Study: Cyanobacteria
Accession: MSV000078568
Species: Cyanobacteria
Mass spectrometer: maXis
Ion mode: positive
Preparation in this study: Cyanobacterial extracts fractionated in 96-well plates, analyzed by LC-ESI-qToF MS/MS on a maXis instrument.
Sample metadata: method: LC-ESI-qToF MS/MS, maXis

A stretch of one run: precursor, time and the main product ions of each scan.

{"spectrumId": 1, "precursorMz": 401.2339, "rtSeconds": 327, "moz": [401.2304, 399.2076, 383.2201, 372.1889, 356.1896, 355.1870, 331.1853, 314.1833, 313.1772, 269.1485, 259.1295, 219.1015, 179.0690, 167.0672], "abundance": [99, 9, 20, 7, 19, 100, 9, 33, 9, 9, 10, 8, 12, 8]}

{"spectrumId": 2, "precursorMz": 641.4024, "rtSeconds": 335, "moz": [358.2057, 357.2051, 339.1579, 334.2072, 333.2034, 332.1859, 331.1837, 315.1950, 311.1572, 287.1642, 269.1147, 229.0800, 207.0990, 206.1248], "abundance": [10, 33, 11, 26, 100, 9, 11, 15, 10, 16, 9, 18, 21, 9]}

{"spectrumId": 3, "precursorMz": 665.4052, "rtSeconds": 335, "moz": [380.1877, 379.1856, 361.1731, 358.2056, 357.2034, 355.1873, 337.1779, 333.2050, 311.1613, 309.1412, 287.1548, 270.1560, 251.1010, 229.1221], "abundance": [13, 45, 11, 25, 100, 28, 13, 21, 18, 12, 11, 13, 10, 17]}

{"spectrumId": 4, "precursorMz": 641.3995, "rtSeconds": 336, "moz": [359.2195, 358.2089, 357.2022, 340.1980, 339.1907, 334.2054, 333.2021, 316.1995, 315.1934, 311.1600, 287.1655, 229.1179, 229.0806, 207.0979], "abundance": [13, 22, 71, 13, 20, 20, 100, 20, 22, 22, 13, 15, 16, 22]}

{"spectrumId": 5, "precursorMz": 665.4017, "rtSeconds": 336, "moz": [380.1837, 379.1845, 358.2046, 357.2037, 355.1839, 349.1652, 333.2051, 311.1606, 303.1318, 291.1278, 270.1609, 269.1515, 229.1199, 207.0987], "abundance": [16, 50, 46, 100, 14, 12, 26, 16, 14, 12, 15, 11, 20, 11]}

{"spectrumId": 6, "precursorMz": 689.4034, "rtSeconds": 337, "moz": [380.1868, 379.1849, 373.1672, 359.2147, 358.2084, 357.2046, 355.1758, 339.1634, 311.1595, 303.1294, 292.1344, 270.1566, 230.1240, 229.1185], "abundance": [12, 49, 14, 10, 32, 100, 13, 12, 33, 10, 10, 35, 13, 26]}

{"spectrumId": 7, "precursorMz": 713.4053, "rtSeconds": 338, "moz": [625.2809, 381.1875, 380.1857, 379.1864, 336.2633, 333.1463, 321.1405, 309.1431, 292.1414, 291.1310, 251.1025, 177.0579, 172.0440, 171.0380], "abundance": [8, 13, 28, 100, 10, 11, 9, 17, 9, 15, 31, 8, 8, 24]}

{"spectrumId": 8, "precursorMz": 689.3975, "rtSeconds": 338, "moz": [380.1903, 379.1829, 373.1673, 371.1605, 358.2068, 357.2023, 339.1895, 312.1652, 311.1594, 303.1266, 292.1461, 270.1609, 251.0986, 229.1203], "abundance": [5, 16, 7, 6, 18, 100, 7, 6, 15, 6, 5, 18, 5, 14]}

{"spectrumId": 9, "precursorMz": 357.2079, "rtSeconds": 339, "moz": [357.2038, 339.1930, 312.1646, 311.1614, 287.1605, 271.1623, 270.1592, 269.1502, 230.1221, 229.1201, 216.1115, 190.0973, 189.0883, 149.0571], "abundance": [47, 8, 7, 44, 6, 11, 100, 4, 7, 65, 9, 8, 4, 7]}

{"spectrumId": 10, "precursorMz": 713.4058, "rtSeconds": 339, "moz": [644.8041, 479.3189, 402.2309, 401.2318, 380.1864, 379.1852, 362.1855, 361.1743, 357.1996, 331.1624, 321.1406, 292.1376, 251.0987, 211.0693], "abundance": [8, 7, 9, 15, 18, 100, 9, 8, 7, 8, 17, 9, 29, 7]}

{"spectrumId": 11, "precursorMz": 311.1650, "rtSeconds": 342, "moz": [311.1603, 309.2031, 309.1178, 291.1924, 265.1895, 257.1952, 235.1306, 234.1996, 222.0797, 221.1138, 211.0675, 209.1150, 207.0984, 149.0917], "abundance": [100, 62, 7, 13, 8, 6, 14, 9, 7, 8, 7, 7, 68, 9]}

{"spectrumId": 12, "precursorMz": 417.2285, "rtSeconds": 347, "moz": [383.2167, 373.1819, 372.1869, 371.1829, 313.1772, 285.1446, 259.1304, 245.1164, 235.0905, 220.1014, 219.0972, 199.0732, 179.0681, 178.0950], "abundance": [29, 24, 37, 91, 27, 27, 89, 30, 24, 24, 100, 25, 23, 19]}

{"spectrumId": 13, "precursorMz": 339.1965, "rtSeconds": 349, "moz": [339.1920, 337.2437, 324.2047, 323.1971, 301.2218, 297.1179, 288.1482, 278.1837, 277.1800, 259.1009, 212.0893, 145.0618, 138.0835, 137.0594], "abundance": [100, 8, 9, 60, 13, 11, 8, 23, 65, 9, 8, 8, 8, 32]}

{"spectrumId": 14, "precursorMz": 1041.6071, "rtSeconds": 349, "moz": [689.3722, 592.3030, 591.2977, 551.2714, 391.1765, 379.1855, 374.1717, 373.1680, 356.1594, 355.1587, 293.1075, 281.1116, 276.0981, 275.0944], "abundance": [13, 11, 23, 9, 19, 10, 17, 60, 22, 100, 27, 13, 9, 55]}

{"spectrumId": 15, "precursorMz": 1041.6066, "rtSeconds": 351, "moz": [690.3805, 689.3696, 671.3643, 591.3000, 391.1747, 379.1832, 374.1716, 373.1666, 356.1618, 355.1577, 293.1055, 291.0907, 275.0944, 253.0725], "abundance": [18, 29, 15, 27, 19, 21, 21, 58, 27, 100, 38, 16, 99, 14]}

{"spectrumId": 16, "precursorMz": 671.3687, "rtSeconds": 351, "moz": [379.1935, 373.1734, 359.1878, 358.2051, 357.2027, 355.1600, 341.2067, 339.1947, 337.2313, 334.2064, 333.2015, 299.1973, 271.1316, 206.1196], "abundance": [16, 16, 12, 35, 100, 29, 47, 22, 14, 22, 17, 14, 23, 27]}

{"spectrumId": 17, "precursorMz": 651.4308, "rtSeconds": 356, "moz": [373.1694, 358.2082, 357.2034, 339.1934, 317.2105, 316.1960, 300.2005, 299.2007, 231.0962, 185.1310, 161.1362, 121.0983, 119.0844, 117.0717], "abundance": [18, 27, 100, 19, 45, 19, 23, 67, 22, 25, 20, 24, 18, 21]}

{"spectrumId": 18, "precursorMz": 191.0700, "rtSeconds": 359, "moz": [189.1280, 185.0842, 173.1078, 167.0715, 148.0818, 145.0644, 143.0530, 139.9812, 132.9953, 129.0693, 126.0555, 117.0687, 105.0707, 104.0575], "abundance": [100, 10, 13, 12, 10, 12, 10, 11, 13, 10, 10, 17, 10, 12]}

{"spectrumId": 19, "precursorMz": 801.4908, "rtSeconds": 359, "moz": [470.1777, 469.2894, 467.2758, 417.2229, 403.2495, 391.1996, 373.1653, 358.2051, 357.2035, 259.0979, 255.1660, 241.1957, 191.0686, 147.1188], "abundance": [9, 13, 30, 16, 12, 9, 12, 21, 100, 15, 12, 11, 25, 9]}

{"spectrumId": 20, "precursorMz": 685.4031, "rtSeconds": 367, "moz": [379.1845, 373.1704, 369.1901, 367.2728, 365.2060, 355.1612, 350.2054, 349.1973, 339.1568, 269.1054, 267.1097, 257.1083, 240.1059, 239.0955], "abundance": [10, 16, 9, 8, 11, 23, 28, 100, 13, 18, 9, 10, 11, 10]}

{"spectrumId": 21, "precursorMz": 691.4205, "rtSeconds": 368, "moz": [380.1907, 379.1847, 373.1666, 359.2130, 358.2063, 357.2032, 355.1559, 339.1956, 271.1342, 269.1472, 231.0994, 228.1078, 191.0683, 151.0363], "abundance": [3, 17, 5, 8, 29, 100, 6, 7, 5, 4, 9, 3, 12, 12]}

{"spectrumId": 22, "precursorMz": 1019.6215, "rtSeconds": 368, "moz": [686.4048, 685.3998, 555.2999, 539.2965, 374.1702, 373.1690, 356.1604, 355.1579, 351.1881, 333.1743, 287.1166, 269.1056, 213.0435, 173.0109], "abundance": [14, 37, 25, 13, 21, 80, 29, 100, 15, 14, 14, 21, 14, 15]}

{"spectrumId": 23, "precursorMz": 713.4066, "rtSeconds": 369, "moz": [713.3959, 403.2413, 401.2261, 380.1871, 379.1852, 377.2233, 361.1717, 350.1598, 327.1326, 288.0908, 281.1850, 195.0991, 173.0180, 105.0686], "abundance": [8, 9, 16, 41, 100, 9, 23, 8, 8, 7, 8, 7, 66, 8]}

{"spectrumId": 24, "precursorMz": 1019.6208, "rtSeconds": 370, "moz": [713.4308, 686.3992, 685.3965, 375.1795, 373.1667, 369.1949, 356.1633, 355.1571, 352.1836, 351.1806, 255.0884, 251.0946, 239.0929, 221.0851], "abundance": [19, 22, 57, 19, 96, 34, 20, 100, 23, 58, 18, 24, 41, 22]}

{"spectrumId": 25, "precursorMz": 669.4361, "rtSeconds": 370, "moz": [358.2071, 357.2033, 355.1577, 339.1906, 337.2270, 336.2217, 335.2195, 318.2151, 317.2094, 248.1340, 247.1296, 206.1280, 151.0359, 135.0779], "abundance": [24, 100, 6, 12, 6, 27, 90, 6, 11, 7, 23, 23, 34, 8]}

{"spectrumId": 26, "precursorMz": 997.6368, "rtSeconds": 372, "moz": [667.3828, 645.3931, 569.3064, 545.3094, 387.2072, 379.1819, 373.1671, 369.1940, 357.1759, 355.1571, 351.1855, 333.1776, 269.1071, 247.0927], "abundance": [34, 35, 28, 30, 26, 28, 69, 53, 34, 48, 100, 73, 36, 25]}

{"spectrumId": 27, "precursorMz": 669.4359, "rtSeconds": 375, "moz": [667.3785, 360.2236, 359.2194, 358.2061, 357.2026, 339.1908, 336.2233, 335.2197, 230.1271, 229.0798, 207.0981, 193.0816, 191.0689, 151.0363], "abundance": [7, 12, 55, 31, 100, 16, 11, 36, 10, 13, 11, 7, 16, 12]}

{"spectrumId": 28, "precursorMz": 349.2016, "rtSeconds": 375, "moz": [349.1982, 347.2084, 333.1671, 295.2288, 259.1298, 229.0741, 215.0562, 186.0574, 165.0928, 162.0940, 159.1142, 149.1365, 135.1153, 118.0732], "abundance": [100, 15, 15, 8, 9, 24, 9, 9, 10, 12, 10, 9, 10, 9]}

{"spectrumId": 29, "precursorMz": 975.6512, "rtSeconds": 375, "moz": [663.4106, 506.2871, 505.2843, 395.1757, 383.1728, 370.1971, 369.1953, 352.1844, 351.1830, 334.1766, 333.1704, 229.0771, 223.0629, 211.0634], "abundance": [26, 15, 21, 16, 25, 15, 21, 17, 100, 26, 59, 27, 16, 24]}

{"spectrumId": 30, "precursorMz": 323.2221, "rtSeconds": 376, "moz": [323.2197, 321.2406, 305.2068, 295.2253, 262.1502, 259.0785, 211.1541, 211.0645, 208.0985, 207.0984, 195.1409, 152.0797, 137.0610, 123.1142], "abundance": [31, 10, 14, 13, 8, 11, 14, 7, 12, 100, 8, 15, 8, 8]}

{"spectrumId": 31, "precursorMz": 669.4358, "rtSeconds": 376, "moz": [360.2216, 359.2178, 358.2056, 357.2023, 341.2101, 339.1905, 335.2206, 333.1717, 230.1270, 229.0764, 214.1261, 207.0985, 189.0888, 151.0359], "abundance": [18, 100, 9, 63, 10, 9, 31, 10, 29, 13, 10, 27, 13, 10]}

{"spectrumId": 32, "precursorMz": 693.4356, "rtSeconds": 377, "moz": [381.2000, 379.1903, 361.2220, 360.2223, 359.2180, 358.2061, 357.2027, 355.1585, 233.1199, 230.1277, 229.0805, 211.0700, 191.0670, 189.0910], "abundance": [49, 14, 9, 36, 100, 14, 43, 9, 9, 22, 14, 15, 10, 10]}

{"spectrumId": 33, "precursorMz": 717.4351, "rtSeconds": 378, "moz": [385.2336, 383.2109, 382.2065, 381.2010, 379.1813, 363.1891, 360.2190, 281.1105, 269.1132, 264.9777, 252.1077, 251.0994, 211.0706, 116.9912], "abundance": [16, 13, 16, 100, 17, 14, 7, 12, 14, 6, 15, 7, 26, 6]}

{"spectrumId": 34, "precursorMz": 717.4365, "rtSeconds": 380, "moz": [715.4337, 399.1721, 385.2304, 382.2035, 381.2004, 364.1923, 363.1887, 301.1368, 269.1068, 264.1068, 252.1071, 233.1105, 211.0712, 207.1083], "abundance": [6, 5, 7, 39, 100, 6, 19, 5, 10, 6, 19, 5, 19, 5]}

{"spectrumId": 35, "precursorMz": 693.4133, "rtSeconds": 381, "moz": [361.2267, 360.2224, 359.2191, 358.2039, 357.2015, 342.2104, 341.2083, 288.1328, 272.1337, 271.1305, 230.1279, 229.1237, 190.0987, 189.0898], "abundance": [3, 15, 100, 4, 8, 7, 15, 2, 4, 31, 6, 3, 4, 4]}

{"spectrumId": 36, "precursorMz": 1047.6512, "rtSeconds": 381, "moz": [717.4310, 593.3110, 511.2311, 393.1933, 381.1993, 376.1856, 375.1829, 373.1666, 363.1872, 357.1723, 293.1045, 291.0895, 281.1048, 275.0952], "abundance": [30, 52, 27, 42, 20, 34, 100, 21, 22, 85, 53, 26, 27, 85]}

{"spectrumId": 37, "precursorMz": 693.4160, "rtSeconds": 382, "moz": [393.1898, 381.2040, 375.1853, 360.2228, 359.2191, 357.2039, 342.2183, 341.2079, 289.1549, 272.1308, 271.1292, 193.0805, 190.0954, 189.0890], "abundance": [5, 6, 6, 27, 100, 26, 7, 20, 6, 17, 48, 5, 5, 7]}

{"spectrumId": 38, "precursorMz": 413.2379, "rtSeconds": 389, "moz": [413.2332, 395.3029, 395.2220, 393.1926, 383.2166, 375.1816, 343.2151, 271.0970, 242.0947, 241.0860, 185.0232, 171.0080, 157.9998, 142.9770], "abundance": [100, 11, 13, 8, 9, 10, 6, 8, 30, 9, 7, 16, 49, 13]}

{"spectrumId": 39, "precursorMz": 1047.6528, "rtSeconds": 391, "moz": [693.3979, 675.3809, 554.2837, 553.2798, 431.1756, 393.1944, 381.1993, 376.1875, 375.1827, 363.1896, 357.1731, 271.0799, 253.0754, 235.0634], "abundance": [22, 19, 18, 53, 23, 39, 32, 48, 100, 23, 77, 18, 58, 35]}

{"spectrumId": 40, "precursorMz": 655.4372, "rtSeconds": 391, "moz": [655.4327, 360.2198, 359.2180, 357.1720, 342.2133, 341.2070, 322.2442, 321.2396, 317.2083, 301.2125, 265.1946, 231.1006, 190.0936, 175.1092], "abundance": [15, 27, 100, 13, 20, 62, 20, 77, 29, 18, 13, 35, 19, 12]}

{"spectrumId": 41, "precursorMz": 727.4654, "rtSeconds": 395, "moz": [727.4593, 725.4106, 413.2465, 413.1988, 409.1992, 406.2012, 397.2378, 394.1694, 358.1529, 283.0989, 263.0631, 201.0571, 177.0872, 146.0681], "abundance": [100, 12, 11, 9, 9, 9, 10, 10, 9, 11, 9, 10, 9, 10]}

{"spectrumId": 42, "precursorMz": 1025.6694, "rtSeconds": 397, "moz": [671.4155, 557.3170, 393.1963, 381.2000, 376.1881, 375.1849, 363.1916, 358.1775, 357.1735, 353.1971, 339.1551, 253.0760, 213.0421, 195.0329], "abundance": [12, 14, 13, 18, 15, 57, 12, 28, 100, 22, 12, 12, 18, 22]}

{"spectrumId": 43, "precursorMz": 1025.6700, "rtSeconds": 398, "moz": [717.4280, 693.4025, 671.4222, 557.3205, 393.1933, 381.1983, 376.1877, 375.1836, 358.1778, 357.1750, 353.1988, 239.0967, 213.0423, 195.0336], "abundance": [19, 25, 19, 24, 23, 21, 21, 78, 14, 100, 20, 18, 43, 38]}

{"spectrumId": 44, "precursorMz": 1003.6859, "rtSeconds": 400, "moz": [671.4197, 653.4073, 557.3142, 381.2014, 375.1841, 371.2079, 358.1766, 357.1731, 354.2040, 353.1981, 335.1897, 257.1048, 239.0936, 195.0315], "abundance": [26, 18, 41, 20, 61, 23, 24, 100, 22, 27, 29, 51, 27, 25]}

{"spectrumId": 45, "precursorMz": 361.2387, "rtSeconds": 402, "moz": [361.2345, 359.2173, 343.2246, 341.2026, 274.1490, 273.1465, 264.1356, 257.1122, 249.1449, 233.1463, 232.1432, 231.0979, 191.0681, 135.0771], "abundance": [44, 14, 7, 9, 11, 58, 14, 15, 7, 13, 100, 18, 26, 13]}

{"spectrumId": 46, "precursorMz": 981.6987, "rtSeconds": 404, "moz": [668.4477, 667.4429, 507.2986, 383.1734, 371.2102, 359.2156, 354.2008, 353.1992, 336.1909, 335.1891, 247.0851, 229.0741, 225.0783, 211.0627], "abundance": [46, 100, 27, 18, 36, 25, 19, 71, 14, 47, 27, 39, 10, 35]}

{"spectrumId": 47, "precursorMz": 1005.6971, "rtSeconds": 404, "moz": [695.4461, 669.4453, 668.4486, 667.4456, 507.2974, 383.1706, 381.1993, 377.1977, 375.1862, 359.2159, 353.1978, 335.1898, 229.0753, 211.0628], "abundance": [98, 35, 36, 100, 35, 40, 64, 50, 38, 84, 91, 91, 71, 70]}

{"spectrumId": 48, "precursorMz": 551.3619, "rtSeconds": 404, "moz": [551.3550, 549.5462, 465.2481, 381.2118, 351.3005, 345.2018, 337.2441, 332.1882, 327.1471, 247.1012, 235.0794, 215.1729, 211.0623, 197.0193], "abundance": [100, 7, 6, 8, 6, 6, 8, 6, 8, 6, 7, 6, 11, 6]}

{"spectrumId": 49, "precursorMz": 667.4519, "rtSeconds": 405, "moz": [507.2978, 383.1712, 372.2148, 371.2074, 357.1964, 354.1998, 353.1986, 336.1920, 335.1888, 247.0831, 229.0751, 211.0638, 199.0627, 195.0686], "abundance": [22, 53, 22, 45, 17, 32, 100, 25, 70, 27, 89, 66, 15, 13]}

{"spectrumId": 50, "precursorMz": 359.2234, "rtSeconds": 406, "moz": [359.2182, 357.2007, 343.2276, 341.2068, 315.1924, 255.1723, 221.1145, 217.0777, 192.0741, 191.0687, 175.1085, 169.1232, 152.0412, 151.0372], "abundance": [39, 13, 14, 19, 18, 10, 16, 9, 14, 16, 9, 12, 11, 100]}

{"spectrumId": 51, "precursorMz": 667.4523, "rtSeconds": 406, "moz": [507.2988, 384.1751, 383.1728, 371.2084, 369.1840, 357.2065, 354.2005, 353.1990, 335.1895, 247.0839, 229.0746, 211.0638, 199.0633, 181.0546], "abundance": [22, 13, 26, 42, 14, 24, 28, 100, 71, 35, 95, 50, 16, 14]}

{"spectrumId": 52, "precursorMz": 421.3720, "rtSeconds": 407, "moz": [419.2745, 419.2351, 419.1870, 406.3735, 405.3730, 404.3594, 403.3576, 263.2386, 219.0931, 207.1692, 179.1420, 161.1307, 151.1485, 121.0984], "abundance": [69, 20, 15, 26, 100, 32, 49, 40, 21, 17, 17, 20, 21, 17]}

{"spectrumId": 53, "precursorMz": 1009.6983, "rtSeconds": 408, "moz": [697.4573, 696.4467, 695.4419, 673.4594, 383.2168, 381.1995, 377.1965, 359.2163, 341.2040, 335.1885, 255.0904, 229.0738, 211.0623, 173.0172], "abundance": [46, 25, 65, 36, 51, 70, 26, 100, 39, 24, 28, 24, 31, 52]}

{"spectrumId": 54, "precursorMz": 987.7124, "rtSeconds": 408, "moz": [675.4634, 674.4603, 673.4603, 668.4570, 533.3115, 383.1661, 360.2201, 359.2160, 341.2054, 335.1934, 229.0782, 217.0807, 211.0652, 187.0709], "abundance": [15, 18, 66, 10, 9, 9, 34, 100, 37, 14, 26, 24, 17, 11]}

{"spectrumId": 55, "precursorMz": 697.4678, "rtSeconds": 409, "moz": [385.2343, 384.2149, 383.2176, 381.2018, 362.2388, 361.2336, 360.2224, 359.2184, 233.1140, 231.0956, 207.1048, 193.0847, 173.0184, 151.0353], "abundance": [73, 15, 22, 40, 23, 71, 21, 100, 41, 12, 13, 18, 28, 19]}

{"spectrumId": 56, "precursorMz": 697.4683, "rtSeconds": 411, "moz": [386.2385, 385.2356, 384.2198, 383.2186, 381.1994, 362.2444, 361.2353, 360.2231, 359.2157, 357.2035, 341.2050, 337.2323, 215.0651, 193.0832], "abundance": [32, 100, 16, 73, 24, 21, 60, 14, 40, 16, 14, 14, 25, 13]}

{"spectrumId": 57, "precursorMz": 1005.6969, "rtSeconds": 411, "moz": [696.4458, 695.4427, 691.4459, 689.4295, 381.2004, 377.1996, 375.1853, 359.2131, 359.1936, 353.1989, 341.2071, 335.1873, 229.0774, 211.0633], "abundance": [40, 100, 59, 30, 36, 44, 39, 59, 59, 59, 44, 41, 51, 35]}

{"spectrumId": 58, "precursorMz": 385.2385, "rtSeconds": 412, "moz": [385.2353, 383.2178, 383.1758, 367.2144, 298.1494, 297.1459, 272.9549, 256.1385, 229.0726, 218.1407, 215.0738, 211.0611, 169.0287, 163.1499], "abundance": [100, 15, 8, 7, 7, 11, 7, 14, 15, 7, 8, 11, 7, 8]}

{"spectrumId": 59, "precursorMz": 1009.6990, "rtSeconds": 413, "moz": [698.4569, 697.4608, 696.4496, 695.4443, 673.4630, 383.2159, 381.1973, 377.2031, 365.2032, 359.2144, 353.1976, 341.2072, 229.0801, 215.0622], "abundance": [15, 28, 31, 100, 12, 34, 32, 20, 13, 54, 16, 31, 30, 13]}

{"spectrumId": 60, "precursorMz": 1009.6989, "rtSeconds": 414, "moz": [697.4598, 696.4429, 695.4444, 673.4507, 667.4303, 383.2158, 381.1980, 377.1959, 360.2194, 359.2152, 353.1984, 341.2052, 217.0792, 215.0598], "abundance": [29, 35, 100, 37, 22, 52, 47, 28, 35, 100, 26, 56, 34, 32]}

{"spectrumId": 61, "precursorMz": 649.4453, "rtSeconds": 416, "moz": [649.4496, 371.2080, 357.2004, 353.1978, 339.2374, 338.2355, 337.2350, 319.2240, 235.1284, 229.0791, 211.0614, 208.1031, 207.0993, 177.1243], "abundance": [9, 2, 2, 6, 6, 17, 100, 4, 3, 3, 3, 3, 49, 8]}

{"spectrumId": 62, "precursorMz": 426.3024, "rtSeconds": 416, "moz": [426.2971, 409.2729, 408.2871, 381.2588, 380.2558, 368.2569, 356.2545, 340.2563, 339.2515, 338.2445, 311.1309, 298.2136, 288.1959, 232.1695], "abundance": [100, 15, 38, 13, 45, 13, 46, 12, 72, 21, 15, 28, 17, 18]}

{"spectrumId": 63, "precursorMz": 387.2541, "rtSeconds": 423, "moz": [387.2506, 385.2874, 385.2314, 385.1833, 302.2636, 261.1008, 259.1459, 257.1154, 219.1029, 207.0960, 183.1397, 170.1510, 159.0776, 154.0645], "abundance": [100, 16, 48, 9, 7, 7, 8, 19, 7, 7, 7, 7, 7, 7]}

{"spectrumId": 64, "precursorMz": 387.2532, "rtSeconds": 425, "moz": [387.2486, 385.2880, 385.2357, 373.1931, 369.2906, 368.2893, 327.1183, 324.3309, 305.2271, 290.2416, 288.2294, 189.1280, 155.0889, 147.1149], "abundance": [100, 11, 52, 8, 14, 12, 9, 9, 11, 12, 11, 13, 9, 12]}

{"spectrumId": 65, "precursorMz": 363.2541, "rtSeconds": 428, "moz": [363.2506, 361.2392, 343.2206, 275.1577, 255.1789, 235.1588, 234.1588, 207.0970, 194.0887, 193.0826, 175.1102, 161.1327, 158.9623, 135.0778], "abundance": [49, 19, 9, 13, 9, 16, 100, 9, 9, 13, 13, 9, 16, 37]}

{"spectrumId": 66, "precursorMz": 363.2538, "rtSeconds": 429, "moz": [363.2504, 361.2299, 345.2418, 305.2432, 276.1586, 275.1634, 274.1561, 236.1352, 235.1627, 235.1308, 234.1589, 223.1292, 175.1087, 135.0783], "abundance": [64, 11, 22, 11, 12, 33, 12, 16, 15, 30, 100, 17, 16, 26]}

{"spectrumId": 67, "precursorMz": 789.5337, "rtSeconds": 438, "moz": [738.9033, 702.2712, 437.2852, 436.2876, 435.2864, 432.2628, 410.3111, 379.2348, 378.2328, 377.2291, 367.2346, 323.1743, 167.0653, 151.0702], "abundance": [3, 3, 3, 6, 23, 2, 3, 5, 20, 100, 3, 2, 3, 2]}

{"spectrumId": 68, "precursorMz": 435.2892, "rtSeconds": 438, "moz": [435.2863, 432.2955, 392.1882, 369.2500, 369.1632, 351.1775, 301.2057, 299.1505, 217.1013, 212.9221, 183.9135, 177.1243, 147.0101, 105.0830], "abundance": [100, 7, 9, 8, 7, 7, 8, 7, 7, 7, 7, 9, 6, 10]}

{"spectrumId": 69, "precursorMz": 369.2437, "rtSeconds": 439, "moz": [369.2391, 367.2321, 363.7113, 334.2048, 329.1267, 323.2495, 323.2169, 278.1810, 277.1796, 252.1199, 239.1785, 154.0596, 149.8594, 137.0587], "abundance": [100, 3, 3, 3, 3, 3, 4, 3, 20, 3, 3, 2, 3, 3]}

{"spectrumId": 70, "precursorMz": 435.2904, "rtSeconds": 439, "moz": [435.2858, 432.2754, 421.2319, 376.2718, 337.2486, 302.1842, 242.1178, 216.9958, 207.0995, 197.0278, 158.9873, 155.0791, 147.0922, 144.0235], "abundance": [100, 8, 8, 7, 9, 8, 10, 8, 8, 7, 8, 7, 9, 10]}

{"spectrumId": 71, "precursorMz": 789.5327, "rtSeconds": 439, "moz": [613.3872, 528.2937, 505.2117, 475.1939, 437.3011, 436.2900, 435.2894, 433.2856, 379.2370, 378.2335, 377.2297, 373.7665, 350.2011, 236.1531], "abundance": [5, 5, 4, 5, 7, 14, 29, 5, 9, 32, 100, 5, 4, 5]}

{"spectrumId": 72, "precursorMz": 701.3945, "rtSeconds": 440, "moz": [655.3495, 556.4783, 517.1725, 461.2525, 416.2144, 385.2390, 380.2355, 379.2364, 378.2326, 377.2292, 369.1251, 271.0970, 227.1236, 226.9513], "abundance": [11, 9, 11, 11, 10, 14, 12, 13, 14, 100, 11, 9, 9, 13]}

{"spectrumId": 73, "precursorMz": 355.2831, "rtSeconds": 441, "moz": [332.2863, 323.2235, 295.2752, 295.1865, 288.9201, 279.1983, 278.1828, 277.1800, 249.2082, 189.1707, 147.1091, 138.0685, 137.0591, 111.0412], "abundance": [6, 14, 6, 10, 6, 7, 24, 100, 6, 6, 7, 12, 22, 7]}

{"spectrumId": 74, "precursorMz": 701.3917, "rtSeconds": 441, "moz": [670.1672, 610.3297, 511.8001, 387.2524, 378.2328, 378.0226, 377.2292, 362.2286, 333.1975, 320.8849, 251.0244, 179.1058, 153.0508, 145.1027], "abundance": [9, 9, 9, 9, 52, 11, 100, 10, 10, 9, 9, 9, 8, 9]}

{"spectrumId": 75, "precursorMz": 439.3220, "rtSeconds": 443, "moz": [439.3162, 437.3006, 399.9278, 358.1981, 302.0941, 288.2010, 277.1436, 273.1127, 232.1451, 230.0786, 229.1376, 223.1576, 220.9362, 165.0903], "abundance": [100, 9, 6, 6, 7, 7, 6, 6, 6, 6, 6, 7, 7, 6]}

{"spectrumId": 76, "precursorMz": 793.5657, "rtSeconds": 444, "moz": [772.9599, 509.2638, 479.5587, 439.3149, 436.3109, 427.3094, 415.1714, 387.2541, 379.2245, 378.2317, 377.2296, 225.0790, 159.1228, 120.0376], "abundance": [6, 7, 6, 7, 6, 6, 6, 6, 6, 33, 100, 8, 6, 7]}

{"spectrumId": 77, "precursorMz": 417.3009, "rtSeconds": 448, "moz": [417.2966, 379.2997, 368.0247, 366.1523, 337.1548, 319.1191, 317.1808, 305.2783, 293.1683, 288.9227, 273.1852, 269.1082, 199.1231, 129.0587], "abundance": [100, 4, 3, 4, 4, 3, 3, 3, 3, 3, 3, 3, 3, 3]}

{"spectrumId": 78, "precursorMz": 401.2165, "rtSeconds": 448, "moz": [401.2105, 399.3025, 399.2516, 399.1825, 384.0134, 383.2610, 375.2494, 357.8819, 316.2224, 276.1902, 275.2319, 212.1098, 206.1491, 197.1340], "abundance": [100, 29, 15, 10, 10, 10, 14, 11, 11, 16, 10, 10, 10, 12]}

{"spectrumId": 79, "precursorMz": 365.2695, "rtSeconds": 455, "moz": [348.2484, 336.2491, 330.2614, 323.2675, 297.1746, 283.2023, 279.1594, 273.2313, 263.1590, 251.1651, 236.1715, 222.1500, 166.0558, 149.0971], "abundance": [60, 50, 82, 50, 97, 56, 49, 50, 62, 54, 51, 50, 61, 100]}

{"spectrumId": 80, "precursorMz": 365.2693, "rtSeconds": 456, "moz": [365.2668, 349.2708, 347.2574, 324.2883, 296.1392, 286.3111, 263.1612, 251.1621, 224.1652, 222.1606, 167.0858, 150.0971, 149.0934, 139.0371], "abundance": [100, 15, 22, 19, 14, 14, 54, 16, 14, 35, 15, 18, 39, 28]}

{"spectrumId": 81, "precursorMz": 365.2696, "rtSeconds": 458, "moz": [365.2668, 363.3031, 363.2464, 347.2571, 289.2486, 264.1637, 263.1612, 250.1044, 234.1575, 223.1559, 181.0850, 158.9621, 149.0941, 107.0466], "abundance": [100, 12, 11, 16, 17, 9, 75, 9, 11, 11, 9, 11, 23, 9]}

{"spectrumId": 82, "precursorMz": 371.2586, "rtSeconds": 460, "moz": [369.7182, 369.2392, 337.3341, 315.1637, 300.1844, 293.2046, 281.1642, 275.0504, 239.1016, 233.1502, 228.1958, 186.1364, 170.1563, 167.0731], "abundance": [7, 100, 8, 6, 10, 7, 9, 7, 7, 7, 8, 7, 8, 10]}

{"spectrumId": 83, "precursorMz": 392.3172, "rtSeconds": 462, "moz": [392.3126, 390.3339, 375.3105, 374.3046, 251.1859, 250.1781, 239.1790, 236.1623, 222.1804, 221.1750, 220.1677, 192.1341, 178.1231, 177.1232], "abundance": [100, 5, 5, 19, 4, 19, 4, 10, 6, 34, 8, 4, 7, 4]}

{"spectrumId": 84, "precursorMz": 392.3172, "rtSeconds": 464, "moz": [392.3123, 390.2657, 375.3028, 374.3037, 349.1971, 290.2097, 276.1982, 263.1818, 262.1770, 250.1775, 221.1762, 220.1674, 164.1022, 150.0873], "abundance": [100, 7, 8, 21, 11, 6, 5, 8, 36, 16, 37, 5, 6, 5]}

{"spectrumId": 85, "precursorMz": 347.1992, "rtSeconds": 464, "moz": [347.1945, 345.2379, 327.2312, 199.1510, 189.1353, 159.1154, 151.1193, 149.0937, 146.1028, 143.0959, 132.1086, 129.0655, 128.0680, 97.0334], "abundance": [100, 14, 4, 4, 3, 7, 4, 6, 4, 4, 3, 4, 3, 5]}

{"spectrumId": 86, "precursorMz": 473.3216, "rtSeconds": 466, "moz": [454.2834, 433.2652, 392.2415, 360.1893, 359.1907, 343.1887, 342.1843, 341.1791, 303.2299, 285.2198, 229.1694, 193.0505, 187.1153, 145.0976], "abundance": [4, 6, 6, 5, 7, 5, 30, 100, 14, 7, 4, 5, 5, 6]}

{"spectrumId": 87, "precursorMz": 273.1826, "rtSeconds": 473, "moz": [273.1804, 271.2185, 267.1628, 245.1532, 230.2200, 229.2125, 212.2110, 204.9053, 201.0546, 167.1092, 164.0131, 158.9624, 109.1014, 70.0878], "abundance": [100, 9, 6, 7, 32, 18, 7, 10, 8, 6, 7, 8, 8, 8]}

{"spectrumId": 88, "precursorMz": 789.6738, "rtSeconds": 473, "moz": [409.3352, 408.3299, 407.3325, 406.3284, 388.3185, 374.3018, 371.2508, 294.1052, 265.1965, 250.1759, 235.1883, 211.1191, 166.0802, 151.0969], "abundance": [7, 13, 37, 100, 6, 6, 6, 8, 8, 7, 7, 7, 12, 19]}

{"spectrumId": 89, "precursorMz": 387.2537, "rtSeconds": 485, "moz": [387.2494, 371.2465, 341.1768, 300.1678, 299.1626, 287.1675, 275.1613, 273.1758, 258.1591, 251.0373, 218.1218, 217.1202, 133.1040, 107.0899], "abundance": [90, 13, 16, 17, 75, 16, 23, 16, 100, 11, 19, 40, 11, 13]}

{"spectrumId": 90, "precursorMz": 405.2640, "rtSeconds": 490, "moz": [405.2620, 361.1688, 327.1765, 311.1898, 294.1824, 290.1659, 279.1721, 276.1914, 265.1140, 262.1797, 216.2227, 166.0868, 152.0285, 127.1104], "abundance": [100, 5, 4, 7, 4, 4, 4, 20, 4, 7, 4, 4, 4, 7]}

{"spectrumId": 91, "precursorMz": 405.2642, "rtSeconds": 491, "moz": [405.2607, 403.2464, 402.2442, 388.3092, 363.2170, 317.1775, 277.1940, 276.1921, 241.1558, 241.0538, 200.9558, 143.0864, 105.9541, 105.0668], "abundance": [100, 17, 8, 11, 9, 7, 7, 27, 7, 7, 7, 7, 7, 9]}
